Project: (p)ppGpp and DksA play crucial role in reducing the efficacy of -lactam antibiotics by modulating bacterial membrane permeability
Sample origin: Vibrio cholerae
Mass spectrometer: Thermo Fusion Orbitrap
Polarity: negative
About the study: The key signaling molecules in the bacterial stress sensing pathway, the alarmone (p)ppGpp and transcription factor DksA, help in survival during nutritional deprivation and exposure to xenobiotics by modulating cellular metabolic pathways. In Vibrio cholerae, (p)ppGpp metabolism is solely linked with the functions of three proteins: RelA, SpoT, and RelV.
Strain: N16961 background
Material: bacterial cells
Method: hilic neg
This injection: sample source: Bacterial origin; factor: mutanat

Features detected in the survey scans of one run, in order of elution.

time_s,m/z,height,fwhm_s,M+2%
3,167.8366,2.4e4,8,-
5,123.9019,5.0e4,13,-
5,136.8617,1.8e4,15,-
5,125.8990,1.3e4,13,-
7,302.7462,5.3e3,44,-
8,305.0822,1.7e4,9,-
10,338.7756,5.1e3,18,-
10,163.0400,4.7e3,11,-
12,213.0558,1.5e4,9,-
12,222.8503,1.0e4,37,-
14,184.8864,7.1e3,43,-
14,288.8512,6.9e3,46,-
14,187.8609,6.1e3,44,-
16,158.8466,1.4e4,35,-
16,218.9598,9.2e3,39,-
17,232.9755,4.3e4,46,-
17,160.8436,1.3e4,41,-
19,220.8533,1.3e4,41,-
19,368.8567,6.0e3,37,-
19,354.7520,5.9e3,39,-
19,382.8725,5.2e3,25,-
23,390.2945,5.2e3,43,-
24,225.1860,5.0e3,30,-
26,412.7085,5.3e3,23,-
26,374.6871,5.1e3,30,-
28,536.5286,6.0e3,25,-
28,646.4428,5.0e3,16,-
28,266.8349,4.9e3,19,-
30,169.8766,5.8e3,12,-
30,348.7991,5.7e3,28,-
30,650.5223,5.2e3,25,-
30,93.0092,5.1e3,35,-
30,992.1034,5.0e3,23,-
30,145.0869,4.8e3,34,-
31,160.9113,8.4e3,43,-
31,125.9287,5.5e3,48,-
31,534.6934,5.4e3,44,-
31,166.8365,5.3e3,35,-
33,108.0214,8.9e3,39,-
33,680.4279,4.7e3,28,-
35,448.6197,5.4e3,16,-
35,178.9429,4.8e3,32,-
35,724.4544,4.8e3,19,-
39,217.0031,4.6e4,18,-
39,384.8836,5.4e3,28,-
40,360.7863,5.8e3,46,-
40,408.8753,5.7e3,44,-
40,155.9110,5.2e3,35,-
42,124.0014,5.8e3,35,-
42,639.5240,4.9e3,14,-
42,433.6487,4.8e3,23,-
44,119.9468,3.7e4,37,-
44,114.9339,6.4e3,12,-
44,552.4977,5.1e3,9,-
44,145.1125,4.9e3,32,-
46,164.8366,3.0e4,11,-
46,526.6620,5.1e3,30,-
47,108.0215,7.2e3,12,-
47,343.7421,5.0e3,27,-
47,460.7608,4.8e3,46,-
49,117.9285,1.9e4,12,-
49,164.8393,1.2e4,7,-
49,115.9206,1.2e4,16,-
49,118.9181,8.0e3,14,-
49,177.9030,6.6e3,25,-
49,194.9058,6.4e3,14,-
49,132.9541,5.1e3,9,-
51,257.8192,5.5e4,7,-
51,255.8222,4.5e4,11,-
51,259.8164,1.5e4,14,-
51,158.9390,7.9e3,21,-
53,199.8050,5.1e4,5,-
53,153.8685,3.5e4,9,-
53,489.2776,2.4e4,9,-
53,365.2367,2.1e4,5,-
53,661.4392,2.0e4,7,-
53,375.1828,1.4e4,12,-
53,433.2150,1.0e4,7,-
55,409.1457,5.1e4,7,-
55,307.1952,5.0e4,7,-
55,349.1093,4.6e4,7,-
55,423.1614,4.6e4,7,-
55,395.1298,3.2e4,5,-
55,437.1769,2.2e4,7,-
55,399.1168,2.1e4,7,-
55,367.2314,1.8e4,7,-
55,657.4493,7.0e3,9,-
55,393.1717,5.8e3,7,-
56,323.1689,5.6e4,7,-
56,309.1535,4.9e4,5,-
56,441.2528,4.0e4,7,-
56,337.1847,3.7e4,5,-
56,513.3102,3.6e4,7,-
56,404.2192,2.7e4,9,-
56,653.3018,2.2e4,7,-
56,557.3366,1.7e4,7,-
56,249.1498,1.7e4,16,-
56,307.1588,5.7e3,7,-
58,743.4875,3.3e4,7,-
58,162.9823,3.2e4,7,-
58,843.4803,3.1e4,7,-
58,733.5034,3.1e4,7,-
58,321.1743,3.1e4,7,-
58,253.1811,2.5e4,12,-
58,327.1636,1.2e4,9,-
58,341.1794,1.2e4,9,-
58,672.4554,9.8e3,7,-
60,761.4975,4.6e4,7,-
60,248.0803,3.9e4,7,-
60,616.4697,3.7e4,9,-
60,733.4661,3.4e4,7,-
60,269.1315,2.4e4,7,-
60,793.4200,2.3e4,7,-
60,249.1533,1.7e4,7,-
60,686.9726,1.3e4,7,-
60,685.9652,8.6e3,7,-
62,337.2749,4.8e4,7,-
62,309.2438,3.4e4,9,-
62,327.2542,3.0e4,11,-
62,285.2437,1.3e4,11,-
62,791.4044,9.9e3,7,-
63,91.0219,3.5e4,7,-
63,315.0756,2.4e4,7,-
63,321.0627,2.0e4,7,-
63,673.4635,1.8e4,20,-
63,299.0265,1.7e4,11,-
65,335.2208,4.8e4,11,-
65,291.1967,4.6e4,7,-
65,277.1662,4.6e4,7,-
65,358.2134,4.5e4,5,-
65,221.1548,4.5e4,7,-
65,314.0778,3.3e4,7,-
65,93.0344,3.0e4,7,-
65,467.2439,2.8e4,7,-
65,283.2282,2.5e4,9,-
65,289.1660,2.1e4,18,-
65,373.0457,1.9e4,7,-
65,257.2122,1.6e4,11,-
65,298.0467,1.4e4,7,-
67,224.0280,5.2e4,7,-
67,309.1706,3.7e4,7,-
67,287.2228,3.7e4,9,-
67,313.2387,3.1e4,14,-
67,255.1967,2.7e4,11,-
67,311.2229,1.9e4,16,-
67,112.8959,1.0e4,11,-
67,117.9285,8.7e3,12,-
69,110.8988,5.5e4,14,-
69,82.9539,5.3e4,7,-
69,225.1498,3.6e4,11,-
69,165.0556,3.6e4,7,-
69,227.1657,3.1e4,11,-
69,158.0610,3.1e4,9,-
69,589.2657,3.1e4,7,-
69,395.2431,2.5e4,12,-
70,182.0458,4.6e4,7,-
70,126.0170,4.1e4,11,-
70,167.0376,3.9e4,9,-
70,591.2815,3.9e4,7,-
70,149.0094,3.0e4,11,-
70,177.0920,2.0e4,7,-
70,415.2341,1.3e4,11,-
70,299.1866,1.1e4,9,-
72,505.2081,5.4e4,7,-
72,209.1547,5.3e4,9,-
72,135.0450,5.0e4,12,-
72,153.8685,4.0e4,9,-
72,119.9468,3.4e4,7,-
72,137.9177,3.3e4,7,-
72,136.0403,3.3e4,11,-
72,155.0712,3.2e4,12,-
72,135.8947,2.5e4,16,-
72,139.0035,2.2e4,11,-
72,155.1076,1.9e4,7,-
72,215.1289,1.7e4,12,-
72,118.9181,1.3e4,12,-
72,315.1451,1.3e4,12,-
72,159.9652,1.3e4,7,-
72,150.0018,1.2e4,28,-
72,373.1869,1.1e4,9,-
72,359.2077,8.9e3,9,-
72,99.9256,6.3e3,7,-
74,71.0136,4.0e4,11,-
74,185.0819,3.6e4,11,-
74,369.2202,3.6e4,7,-
74,146.0246,2.9e4,7,-
74,199.1340,2.6e4,9,-
74,113.0606,2.2e4,12,-
74,545.2395,2.0e4,7,-
74,141.0920,1.9e4,9,-
74,285.2073,1.7e4,9,-
74,213.0172,1.6e4,7,-
74,331.1401,1.6e4,7,-
74,241.1083,1.5e4,7,-
74,139.9754,8.6e3,25,-
74,287.1867,7.3e3,9,-
76,746.4984,5.1e4,9,-
76,772.5141,3.3e4,5,-
76,317.1607,3.2e4,9,-
76,305.1607,2.7e4,7,-
